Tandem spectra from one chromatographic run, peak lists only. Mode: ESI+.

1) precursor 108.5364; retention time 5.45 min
87.0038 0.301 | 89.0048 0.306 | 90.5267 0.081 | 97.0288 0.392 | 97.5154 0.317 | 98.5110 1.000

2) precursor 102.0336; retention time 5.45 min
79.0159 0.584 | 84.9595 0.632 | 88.0229 1.000 | 97.0282 0.528

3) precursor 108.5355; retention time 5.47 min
87.0046 0.430 | 97.0268 0.371 | 97.5131 0.271 | 98.5120 1.000

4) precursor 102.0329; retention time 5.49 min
79.0202 0.348 | 88.0215 1.000 | 89.0255 0.433 | 95.9645 0.155 | 97.0262 0.642

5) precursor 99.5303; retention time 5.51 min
79.0167 0.825 | 87.0038 0.900 | 97.0288 0.800 | 97.9926 1.000

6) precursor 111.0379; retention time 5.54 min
79.0167 0.577 | 87.0029 1.000 | 88.0048 0.525 | 97.0287 0.139 | 100.0289 0.401 | 111.0401 0.503

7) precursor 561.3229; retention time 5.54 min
133.9685 0.199 | 172.0983 0.203 | 212.0890 0.189 | 300.8361 0.163 | 309.0634 0.213 | 402.1355 0.213 | 423.9876 0.229 | 431.8214 0.166 | 517.8602 0.173 | 523.8489 0.173 | 543.3278 0.183 | 559.1557 0.203 | 559.3098 0.166 | 561.3216 1.000

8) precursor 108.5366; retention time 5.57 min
77.9969 0.756 | 87.0020 1.000 | 97.0856 0.231 | 107.0175 0.641

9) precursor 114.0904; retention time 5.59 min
113.0638 0.174 | 113.1069 0.205 | 113.9669 0.044 | 113.9860 0.091 | 114.0904 1.000

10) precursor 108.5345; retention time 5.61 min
90.5248 1.000 | 90.9471 0.514 | 97.9868 0.117 | 98.2152 0.117 | 98.5109 0.729 | 99.5118 0.549 | 105.5194 0.468

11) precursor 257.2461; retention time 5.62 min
83.0845 0.938 | 103.0731 0.766 | 123.1163 1.000 | 165.0932 0.828 | 172.0880 0.734 | 177.1129 0.766 | 178.1091 0.750 | 205.2034 0.828 | 224.0894 0.266 | 234.0722 0.719 | 257.2443 0.812

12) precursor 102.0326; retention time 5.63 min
79.0158 0.361 | 82.0207 0.377 | 88.0006 0.236 | 88.0211 1.000 | 89.0199 0.361 | 90.9926 0.215 | 91.0267 0.194 | 97.0291 0.476

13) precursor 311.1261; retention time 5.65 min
95.0825 0.150 | 142.9390 0.191 | 158.9247 0.139 | 191.1074 0.123 | 195.1269 0.164 | 251.1213 0.134 | 268.2619 0.396 | 269.2619 0.148 | 270.2381 0.126 | 272.1631 0.137 | 291.2017 0.142 | 295.2355 0.172 | 298.1495 0.169 | 311.1266 1.000

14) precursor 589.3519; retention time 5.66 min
120.9561 0.225 | 190.9546 0.145 | 208.9642 0.145 | 289.1450 1.000 | 290.1492 0.498 | 291.1406 0.167 | 306.1697 0.440 | 307.1904 0.147 | 332.1652 0.145 | 343.1346 0.164 | 349.0184 0.140 | 381.0637 0.150 | 417.2609 0.167 | 509.3190 0.155

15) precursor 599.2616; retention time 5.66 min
133.0957 0.141 | 167.1123 0.243 | 200.1321 0.195 | 289.0887 0.147 | 293.1589 0.177 | 295.1979 0.168 | 311.1235 1.000 | 329.1324 0.291 | 337.8450 0.165 | 350.1818 0.147 | 371.2323 0.144 | 439.2648 0.156 | 536.7590 0.198 | 599.2563 0.471

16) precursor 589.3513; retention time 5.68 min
120.9576 0.198 | 154.9301 0.157 | 190.9643 0.150 | 288.9343 0.172 | 289.1440 1.000 | 290.1450 0.297 | 291.1478 0.145 | 292.1385 0.152 | 293.1383 0.152 | 306.1714 0.351 | 330.1716 0.150 | 347.2155 0.213 | 359.1445 0.208 | 439.0992 0.142

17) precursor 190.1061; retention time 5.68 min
87.0418 0.394 | 88.0528 0.212 | 125.9581 0.229 | 130.0861 0.753 | 144.1002 0.347 | 145.9316 0.306 | 149.9526 0.382 | 167.9613 0.400 | 172.9391 0.276 | 172.9705 0.365 | 174.1018 0.329 | 190.1034 1.000

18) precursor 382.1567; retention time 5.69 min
172.9470 0.379 | 198.8291 0.414 | 233.9353 0.350 | 249.0996 0.314 | 259.1385 0.450 | 289.1493 0.486 | 302.7182 0.536 | 305.1303 0.450 | 325.2342 0.407 | 341.1255 0.314 | 347.2636 0.386 | 359.1419 1.000 | 363.8650 0.343 | 382.1555 0.686

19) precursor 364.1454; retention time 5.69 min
116.9637 0.454 | 136.9328 0.462 | 144.0955 0.571 | 154.9303 0.504 | 180.0938 0.437 | 190.9515 0.454 | 261.1811 0.513 | 263.1252 0.496 | 278.9243 0.546 | 291.2591 0.454 | 341.1273 1.000 | 347.2711 0.496 | 359.1245 0.513 | 359.1656 0.504

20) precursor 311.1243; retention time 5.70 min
103.1195 0.125 | 107.0483 0.130 | 133.0956 0.141 | 141.1256 0.197 | 142.9364 0.144 | 244.0240 0.125 | 269.1638 0.202 | 277.2137 0.133 | 288.0989 0.136 | 292.0807 0.127 | 295.1874 0.130 | 298.1522 0.158 | 309.1473 0.127 | 311.1249 1.000

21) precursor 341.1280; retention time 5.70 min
120.0845 0.500 | 136.9173 0.444 | 172.9470 0.452 | 175.1290 0.413 | 190.9525 0.690 | 208.9664 0.428 | 223.1292 0.508 | 245.1059 0.524 | 280.0609 0.468 | 299.1696 0.524 | 323.1247 0.802 | 323.2153 0.405 | 339.4068 0.428 | 341.1321 1.000

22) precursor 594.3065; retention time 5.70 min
85.1007 0.113 | 142.9386 0.125 | 148.1082 0.098 | 229.1469 0.089 | 290.1507 0.121 | 311.1246 1.000 | 311.3195 0.098 | 312.1257 0.093 | 313.1270 0.143 | 327.1098 0.099 | 329.1295 0.148 | 523.3441 0.110 | 551.3553 0.099 | 557.2736 0.111

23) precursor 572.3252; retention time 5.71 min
120.9560 0.539 | 153.1315 0.279 | 173.0673 0.250 | 184.0880 0.255 | 187.1078 0.299 | 195.1045 0.274 | 247.2143 0.304 | 285.1607 0.274 | 289.1445 1.000 | 306.1765 0.265 | 311.1289 0.255 | 313.2152 0.260 | 319.2213 0.270 | 373.1841 0.255

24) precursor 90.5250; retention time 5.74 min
79.0195 0.322 | 81.5192 0.343 | 88.0233 1.000 | 88.5198 0.326

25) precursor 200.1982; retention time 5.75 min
102.9501 0.636 | 107.0566 0.468 | 109.0985 0.169 | 126.9642 0.545 | 138.1401 0.740 | 149.0219 0.688 | 155.9787 0.701 | 156.1849 0.078 | 158.9641 0.961 | 176.9755 0.662 | 177.1448 0.299 | 183.1077 0.455 | 183.1319 0.519 | 183.1535 1.000

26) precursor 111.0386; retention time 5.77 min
79.0212 0.347 | 82.9940 0.284 | 88.0227 1.000 | 95.0495 0.326 | 95.8886 0.032 | 97.0113 0.326 | 99.0088 0.332 | 100.0242 0.416 | 100.8829 0.089 | 101.0147 0.116 | 108.0152 0.142

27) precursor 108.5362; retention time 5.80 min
87.0002 0.556 | 89.5083 0.621 | 95.5094 0.476 | 98.0124 0.871 | 98.5104 1.000

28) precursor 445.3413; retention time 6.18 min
151.0771 0.524 | 275.1525 0.597 | 283.1637 1.000 | 289.2611 0.605 | 292.1727 0.524 | 297.6760 0.548 | 302.7635 0.581 | 303.6740 0.573 | 305.1674 0.581 | 306.1420 0.589 | 369.9083 0.548 | 411.0953 0.564 | 425.3729 0.839 | 435.1953 0.589

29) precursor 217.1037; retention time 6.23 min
80.9439 0.303 | 105.0360 0.288 | 158.0761 0.263 | 158.9646 0.252 | 171.0905 0.192 | 176.0298 0.172 | 193.0136 0.273 | 194.9879 0.237 | 199.0955 0.308 | 203.1240 0.207 | 217.1018 1.000

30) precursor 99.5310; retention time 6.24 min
79.0168 0.250 | 82.0099 0.173 | 88.0215 0.255 | 91.0268 0.163 | 92.9544 0.245 | 97.0293 1.000

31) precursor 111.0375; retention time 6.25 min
79.0150 0.849 | 87.0020 1.000 | 88.0227 0.932 | 90.0036 1.000 | 95.8886 0.959 | 97.0268 0.767 | 109.0403 0.822

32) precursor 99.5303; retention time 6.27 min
88.0193 0.135 | 88.5236 0.254 | 89.9244 0.071 | 97.0289 1.000

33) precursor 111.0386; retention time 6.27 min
79.0151 1.000 | 87.0002 0.750 | 91.0249 0.794 | 97.9908 0.750 | 100.0362 0.868 | 100.1217 0.265 | 100.9549 0.765 | 109.0260 0.926

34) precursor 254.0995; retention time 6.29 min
98.9871 0.275 | 109.0280 0.421 | 117.9615 0.269 | 147.0000 0.269 | 153.1539 0.339 | 172.0942 1.000 | 173.1251 0.316 | 195.9081 0.251 | 209.1264 0.345 | 226.0581 0.246 | 237.2157 0.684 | 237.9204 0.281 | 239.2101 0.398 | 254.0967 0.772

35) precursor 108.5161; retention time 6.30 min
88.0212 0.482 | 96.0114 0.591 | 97.5136 0.546 | 98.5096 1.000 | 99.5119 0.628 | 108.5138 0.136

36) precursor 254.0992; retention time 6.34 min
95.0456 0.407 | 95.0825 0.437 | 97.9868 0.481 | 172.0938 0.985 | 186.1059 0.504 | 194.0759 0.363 | 196.0277 0.385 | 214.1963 0.474 | 219.2062 0.437 | 236.9340 0.333 | 237.1758 0.393 | 237.2462 0.363 | 239.1361 0.370 | 254.0986 1.000

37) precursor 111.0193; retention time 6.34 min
77.9970 0.800 | 88.0249 0.562 | 97.0249 0.812 | 98.0045 0.550 | 99.0135 1.000 | 109.0175 0.137 | 111.0170 0.850

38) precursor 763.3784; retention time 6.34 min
111.0800 0.083 | 143.1070 0.075 | 279.8283 0.092 | 321.1395 0.103 | 331.2311 0.087 | 365.1374 0.345 | 391.2950 0.076 | 421.2312 1.000 | 422.2360 0.237 | 422.2788 0.100 | 543.3006 0.078 | 630.0180 0.092 | 714.9811 0.068 | 721.0165 0.070

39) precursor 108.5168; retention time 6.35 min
88.0211 0.504 | 97.9908 0.321 | 98.0124 1.000

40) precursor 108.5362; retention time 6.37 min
87.0021 0.371 | 97.5126 0.268 | 98.5125 1.000 | 106.5184 0.263

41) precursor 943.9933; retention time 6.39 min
123.0789 0.318 | 292.8766 0.383 | 457.9078 0.305 | 503.0039 0.292 | 593.1697 0.318 | 593.3392 0.305 | 625.1724 0.442 | 669.3340 0.331 | 711.0479 0.318 | 746.4648 0.292 | 776.2431 0.305 | 821.8743 0.409 | 885.3286 0.344 | 943.9969 1.000

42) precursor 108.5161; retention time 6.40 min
97.5132 0.488 | 98.5110 1.000 | 100.0103 0.496

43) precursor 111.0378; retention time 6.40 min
87.0039 0.296 | 88.0232 1.000 | 91.0249 0.398 | 92.9525 0.286 | 96.0094 0.379 | 97.0267 0.306 | 100.0113 0.286 | 100.0282 0.262 | 101.0119 0.078 | 106.0122 0.219 | 109.0154 0.272

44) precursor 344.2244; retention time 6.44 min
98.1011 0.619 | 137.1187 0.583 | 139.0342 0.667 | 163.0741 0.833 | 168.0466 0.988 | 187.1081 0.679 | 267.9035 0.857 | 283.9305 0.667 | 294.3096 0.762 | 307.3190 0.595 | 324.3249 1.000 | 325.3263 0.667 | 327.1979 0.607 | 329.6702 0.607

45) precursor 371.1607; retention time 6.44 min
81.0675 0.407 | 102.0625 0.378 | 136.9255 0.412 | 182.9411 0.305 | 190.9536 0.458 | 227.1834 0.441 | 261.2200 0.333 | 263.2320 0.356 | 268.2583 0.339 | 309.8473 0.316 | 323.3195 0.328 | 369.1533 0.339 | 369.2091 0.316 | 371.1617 1.000

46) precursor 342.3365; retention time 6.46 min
91.0610 0.343 | 120.0782 0.360 | 125.0919 0.365 | 198.1293 0.320 | 240.2227 0.376 | 293.2000 0.354 | 294.3142 0.292 | 295.3143 0.264 | 301.1394 0.798 | 302.1481 0.315 | 324.3252 1.000 | 325.3279 0.287 | 333.0828 0.348 | 342.3326 0.517

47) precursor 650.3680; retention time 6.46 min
121.9546 0.081 | 161.1303 0.074 | 233.1519 0.091 | 273.1481 0.081 | 302.1379 0.073 | 317.1828 0.076 | 319.2254 0.072 | 339.1566 1.000 | 339.2132 0.081 | 339.2498 0.074 | 340.1583 0.183 | 341.1579 0.122 | 357.1582 0.093 | 358.1658 0.077

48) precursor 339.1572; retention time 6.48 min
142.9379 0.187 | 151.1162 0.117 | 156.0831 0.156 | 176.0221 0.204 | 235.2357 0.217 | 241.1509 0.187 | 283.2005 0.161 | 294.2117 0.183 | 296.2988 0.413 | 301.1452 0.587 | 305.2418 0.191 | 316.0436 0.183 | 323.2693 0.161 | 339.1544 1.000

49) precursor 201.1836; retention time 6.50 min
89.0575 0.479 | 95.0458 0.488 | 101.0588 0.529 | 117.0887 0.380 | 130.0676 0.579 | 131.9699 0.496 | 133.0638 0.496 | 143.9908 0.347 | 145.1189 0.347 | 158.9614 0.438 | 158.9705 0.537 | 164.1524 0.405 | 176.9716 0.388 | 201.1820 1.000

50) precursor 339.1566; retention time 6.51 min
105.0688 0.148 | 117.0930 0.171 | 131.0034 0.174 | 142.9378 0.543 | 208.1331 0.221 | 233.0063 0.161 | 265.1094 0.154 | 289.2513 0.144 | 291.1308 0.201 | 296.2923 0.195 | 298.1258 0.181 | 301.1498 0.255 | 316.1323 0.144 | 339.1575 1.000

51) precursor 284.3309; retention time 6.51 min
97.1014 0.021 | 111.8693 0.032 | 123.0834 0.065 | 149.1361 0.077 | 207.1047 0.067 | 211.0687 0.025 | 213.1475 0.039 | 216.8816 0.044 | 240.2321 0.025 | 247.2399 0.039 | 256.1555 0.059 | 263.0774 0.047 | 279.6957 0.056 | 284.3291 1.000

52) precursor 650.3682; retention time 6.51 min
122.9578 0.085 | 142.9431 0.067 | 190.1168 0.094 | 199.1268 0.094 | 236.1760 0.071 | 339.1577 1.000 | 340.1667 0.151 | 356.1597 0.093 | 357.1581 0.075 | 374.3110 0.077 | 374.3634 0.067 | 471.1000 0.110 | 496.2812 0.080 | 588.4349 0.077

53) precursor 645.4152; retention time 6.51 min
120.9529 0.264 | 195.0661 0.277 | 212.0779 0.269 | 228.2034 0.459 | 317.1751 1.000 | 318.1739 0.393 | 319.1731 0.372 | 335.1824 0.488 | 365.3119 0.314 | 368.1596 0.260 | 369.1640 0.264 | 449.1238 0.281 | 527.2682 0.281 | 638.4044 0.326

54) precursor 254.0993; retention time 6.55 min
95.0825 0.177 | 123.1186 0.181 | 137.1349 0.238 | 149.1311 0.151 | 153.9372 0.143 | 155.1011 0.181 | 157.1205 0.132 | 167.1355 0.193 | 172.0956 1.000 | 173.0962 0.317 | 191.1239 0.181 | 195.0576 0.241 | 197.0868 0.147 | 213.9171 0.132

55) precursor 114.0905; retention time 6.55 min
97.3150 0.034 | 114.0911 1.000

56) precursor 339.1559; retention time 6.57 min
135.1147 0.299 | 137.0557 0.407 | 142.9394 0.429 | 144.0001 0.282 | 165.1010 0.198 | 194.0703 0.446 | 268.3134 1.000 | 296.0592 0.339 | 296.2974 0.339 | 301.1377 0.339 | 321.3312 0.249 | 337.1033 0.294 | 337.2532 0.147 | 339.1565 0.780

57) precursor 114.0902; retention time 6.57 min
102.5148 0.169 | 114.0906 1.000

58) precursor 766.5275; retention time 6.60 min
89.0584 0.103 | 133.0857 0.271 | 163.1094 0.154 | 166.0960 0.099 | 191.1100 0.099 | 232.1570 0.088 | 247.2047 0.135 | 291.2296 0.180 | 449.4431 0.086 | 481.8475 0.091 | 701.9902 0.086 | 749.4913 0.175 | 763.4237 0.090 | 766.5291 1.000

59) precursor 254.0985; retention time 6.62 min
87.0520 0.225 | 134.9667 0.311 | 153.1192 0.207 | 167.1378 0.270 | 172.0944 1.000 | 194.0756 0.176 | 199.0898 0.167 | 203.2090 0.221 | 203.9294 0.266 | 224.1934 0.266 | 225.2305 0.239 | 251.1809 0.243 | 252.1522 0.207 | 254.0987 0.635

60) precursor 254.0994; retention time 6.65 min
85.1025 0.298 | 109.0963 0.202 | 123.1118 0.266 | 158.9846 0.218 | 172.0952 1.000 | 172.1322 0.404 | 194.0756 0.319 | 225.2186 0.271 | 226.1085 0.234 | 235.1622 0.378 | 237.9108 0.192 | 239.1420 0.192 | 250.1140 0.234 | 254.0970 0.798

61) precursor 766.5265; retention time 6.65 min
147.0780 0.316 | 175.0921 0.220 | 223.1321 0.216 | 335.2662 0.271 | 382.7182 0.275 | 483.3103 0.229 | 497.9555 0.234 | 631.4052 0.220 | 650.3727 0.303 | 709.3621 0.261 | 743.3385 0.243 | 746.4993 0.225 | 750.5210 0.344 | 766.5270 1.000

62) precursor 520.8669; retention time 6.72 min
77.0866 0.516 | 102.0704 0.433 | 109.1046 0.408 | 113.1321 0.446 | 133.0843 0.586 | 161.1123 0.503 | 221.1303 0.439 | 240.1104 0.458 | 257.2443 0.611 | 276.1687 0.458 | 487.3156 1.000 | 487.8016 0.497 | 498.2896 0.529 | 520.8610 0.420

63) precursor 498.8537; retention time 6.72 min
124.0821 0.277 | 133.0859 1.000 | 177.1114 0.798 | 188.1018 0.328 | 199.1231 0.302 | 221.1381 0.487 | 232.1205 0.328 | 243.1564 0.290 | 248.1998 0.294 | 384.2365 0.281 | 400.2441 0.374 | 417.2361 0.307 | 465.2805 0.328 | 485.3411 0.328

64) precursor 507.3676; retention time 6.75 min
89.0574 0.746 | 103.0811 0.439 | 133.0856 1.000 | 166.0883 0.468 | 199.1179 0.503 | 221.1339 0.549 | 243.1570 0.457 | 368.1587 0.434 | 414.7624 0.566 | 492.2450 0.445 | 498.8507 0.925 | 501.3336 0.647 | 501.8339 0.439 | 504.3238 0.509

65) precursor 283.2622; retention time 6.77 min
121.0982 1.000 | 123.1141 0.554 | 129.0903 0.625 | 135.1155 0.509 | 151.1464 0.527 | 155.1802 0.571 | 167.1404 0.581 | 170.0806 0.536 | 181.1587 0.527 | 238.9116 0.589 | 240.1454 0.643 | 247.2356 0.732 | 265.2536 0.581 | 283.2599 0.518

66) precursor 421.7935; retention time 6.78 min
85.0299 0.639 | 89.0601 0.803 | 105.0707 0.426 | 133.0852 0.880 | 177.1120 0.584 | 181.0957 0.465 | 232.1279 0.694 | 309.0602 0.421 | 329.1845 0.710 | 329.6922 1.000 | 397.2158 0.530 | 411.2917 0.465 | 413.2777 0.601 | 414.2921 0.650

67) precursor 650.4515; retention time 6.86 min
133.0842 0.051 | 155.1406 0.085 | 227.9538 0.037 | 349.2003 0.043 | 349.2375 0.039 | 353.1828 0.043 | 355.1469 0.040 | 420.1815 0.042 | 595.4423 0.041 | 645.7326 0.045 | 646.9860 0.039 | 647.8701 0.050 | 648.8026 0.046 | 650.4514 1.000

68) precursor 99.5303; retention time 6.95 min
85.5212 1.000 | 88.0230 0.896 | 88.5235 0.765 | 90.5286 0.896 | 92.9295 0.368

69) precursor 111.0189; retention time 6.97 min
88.0025 0.722 | 92.0768 0.496 | 97.0054 0.478 | 100.0282 1.000 | 101.9781 0.252 | 106.0163 0.600 | 106.0347 0.705 | 109.0196 0.730

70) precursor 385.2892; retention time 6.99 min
80.9511 0.163 | 175.1395 0.094 | 229.1319 0.094 | 277.1476 0.136 | 279.2000 0.117 | 301.1707 0.121 | 315.7077 0.107 | 330.2259 0.130 | 361.1361 0.115 | 364.1837 0.090 | 366.3837 0.113 | 383.1827 0.197 | 383.2787 0.098 | 385.2894 1.000

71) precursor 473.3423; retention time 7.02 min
99.0404 0.431 | 117.0347 0.611 | 142.9451 0.403 | 231.2038 0.347 | 239.2035 0.486 | 240.0806 0.389 | 254.1196 0.569 | 377.3200 0.507 | 415.2650 0.410 | 443.2230 0.396 | 452.1950 0.451 | 454.7562 0.361 | 471.2641 0.382 | 473.3392 1.000

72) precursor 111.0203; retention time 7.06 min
79.0169 0.444 | 87.0058 0.457 | 88.0044 0.457 | 88.0240 1.000 | 93.0676 0.252 | 97.0074 0.497 | 97.0268 0.417 | 98.0123 0.417 | 100.0092 0.411 | 102.0344 0.245 | 109.0176 0.411 | 109.0342 0.093 | 109.0985 0.192

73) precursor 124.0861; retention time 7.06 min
80.0505 0.038 | 124.0854 1.000

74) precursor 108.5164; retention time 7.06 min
90.9434 0.272 | 98.0141 1.000

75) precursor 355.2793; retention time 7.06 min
115.0902 0.260 | 147.0796 0.250 | 147.1061 0.299 | 199.0313 0.343 | 245.2291 0.221 | 246.2265 0.211 | 263.2320 0.265 | 287.2092 0.289 | 315.8423 0.279 | 321.2495 0.211 | 331.2385 0.436 | 337.2741 0.245 | 338.3386 0.225 | 355.2764 1.000

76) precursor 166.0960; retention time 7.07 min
124.0914 0.675 | 125.0785 0.171 | 130.9555 0.214 | 148.9418 0.214 | 163.0538 0.385 | 166.0996 1.000

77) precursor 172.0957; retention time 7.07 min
87.0429 0.791 | 101.0928 0.746 | 130.9645 0.627 | 139.9827 0.910 | 148.9790 1.000 | 162.0273 0.657

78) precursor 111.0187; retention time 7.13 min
88.0201 0.474 | 91.0269 0.504 | 97.0133 0.609 | 97.0272 0.504 | 98.9654 0.444 | 100.1297 0.241 | 100.8931 0.263 | 109.0200 1.000

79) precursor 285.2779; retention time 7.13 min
85.1027 0.648 | 97.0623 0.614 | 121.0824 0.591 | 146.1265 0.739 | 199.1380 0.409 | 199.9890 0.523 | 208.1159 0.421 | 226.9828 0.477 | 229.1052 0.455 | 240.2290 0.568 | 278.9515 0.250 | 285.2748 1.000

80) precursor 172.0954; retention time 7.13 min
91.0535 0.702 | 102.0646 0.851 | 113.8524 0.642 | 131.9516 0.791 | 134.0402 0.687 | 139.9805 0.911 | 148.8692 0.970 | 148.9792 0.687 | 155.9318 0.567 | 162.0249 0.955 | 164.0200 1.000

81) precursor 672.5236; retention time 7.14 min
115.1117 0.496 | 117.0884 0.354 | 158.9625 0.383 | 173.1553 1.000 | 185.1013 0.362 | 205.0785 0.340 | 232.1968 0.362 | 245.1376 0.354 | 247.2149 0.362 | 255.2258 0.390 | 299.1943 0.347 | 325.2062 0.347 | 529.8414 0.376 | 672.5330 0.851

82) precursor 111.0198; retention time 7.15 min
79.0152 0.291 | 79.0770 0.113 | 81.9164 0.283 | 88.0026 0.252 | 88.0225 1.000 | 97.0266 0.374 | 98.0059 0.469 | 100.0124 0.296 | 100.0343 0.222 | 101.1248 0.104 | 102.0264 0.139 | 104.0301 0.200 | 106.0124 0.235 | 109.0197 0.239

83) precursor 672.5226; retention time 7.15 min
115.1090 0.407 | 221.1386 0.367 | 225.1177 0.327 | 279.0544 0.320 | 318.7711 0.387 | 327.8141 0.373 | 414.8771 0.347 | 427.2410 0.453 | 441.3234 0.427 | 552.2204 0.327 | 561.2545 0.407 | 577.4114 0.360 | 655.4964 0.327 | 672.5268 1.000

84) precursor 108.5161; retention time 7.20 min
90.9472 0.839 | 98.9595 0.839 | 106.0328 1.000

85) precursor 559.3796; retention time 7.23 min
119.0825 0.252 | 175.9167 0.212 | 184.8912 0.266 | 251.1467 0.234 | 343.8385 0.257 | 391.2401 0.234 | 399.2789 0.207 | 404.9956 0.234 | 416.0924 0.221 | 423.2845 0.257 | 540.4456 0.221 | 553.3651 0.221 | 556.4698 0.225 | 559.3818 1.000

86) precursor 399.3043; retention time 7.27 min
107.0751 0.096 | 127.0785 0.084 | 154.9476 0.105 | 173.0282 0.077 | 254.0957 0.094 | 270.1205 0.096 | 289.1394 0.093 | 296.2904 0.087 | 303.2861 0.184 | 323.9380 0.070 | 340.0337 0.101 | 378.1898 0.105 | 384.2058 0.072 | 399.3019 1.000

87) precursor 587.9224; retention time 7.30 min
89.0574 1.000 | 133.0815 0.740 | 164.9247 0.555 | 177.1103 0.459 | 188.1044 0.431 | 289.1674 0.514 | 310.3159 0.418 | 365.2656 0.514 | 436.9925 0.452 | 481.3065 0.425 | 578.9212 0.609 | 578.9816 0.452 | 581.3932 0.760 | 587.9163 0.747

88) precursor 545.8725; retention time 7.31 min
89.0566 0.424 | 131.0646 0.306 | 177.1112 0.509 | 221.1373 0.306 | 286.2846 0.387 | 289.1629 0.306 | 298.1629 0.602 | 308.7252 0.380 | 377.2121 0.336 | 535.3860 0.325 | 537.3599 0.657 | 537.8607 0.668 | 543.4023 0.332 | 545.8701 1.000

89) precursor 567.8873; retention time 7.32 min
102.0263 0.264 | 133.0845 0.437 | 144.0788 0.238 | 177.1117 0.560 | 305.7385 0.344 | 310.9923 0.238 | 377.2121 0.283 | 428.6879 0.241 | 450.2726 0.244 | 548.3892 0.434 | 556.8937 0.604 | 559.3679 0.450 | 565.9052 0.328 | 567.8885 1.000

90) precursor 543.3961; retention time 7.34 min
87.0632 0.331 | 89.0592 1.000 | 133.0844 0.860 | 210.1121 0.412 | 254.1407 0.412 | 295.6899 0.327 | 428.2599 0.334 | 436.7724 0.603 | 439.2546 0.478 | 534.8811 0.717 | 535.3864 0.614 | 537.3557 0.776 | 537.8645 0.412 | 543.3928 0.504

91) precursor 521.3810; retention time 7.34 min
89.0587 0.841 | 133.0852 0.655 | 177.1122 0.419 | 264.2002 0.391 | 381.3215 0.368 | 417.2336 0.473 | 417.7346 0.368 | 421.2273 0.403 | 512.8699 0.822 | 513.3728 0.310 | 515.3480 1.000 | 515.8361 0.407 | 516.3526 0.318 | 521.3851 0.477

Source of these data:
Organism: Homo sapiens
Acquired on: maXis
Study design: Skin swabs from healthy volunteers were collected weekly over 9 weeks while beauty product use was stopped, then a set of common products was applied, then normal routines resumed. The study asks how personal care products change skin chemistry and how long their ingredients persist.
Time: week 0
Treatment: personal products before study
Material: skin swab, Foot
Clinical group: healthy
Method: C18 positive ESI, maXis Q-TOF
Project: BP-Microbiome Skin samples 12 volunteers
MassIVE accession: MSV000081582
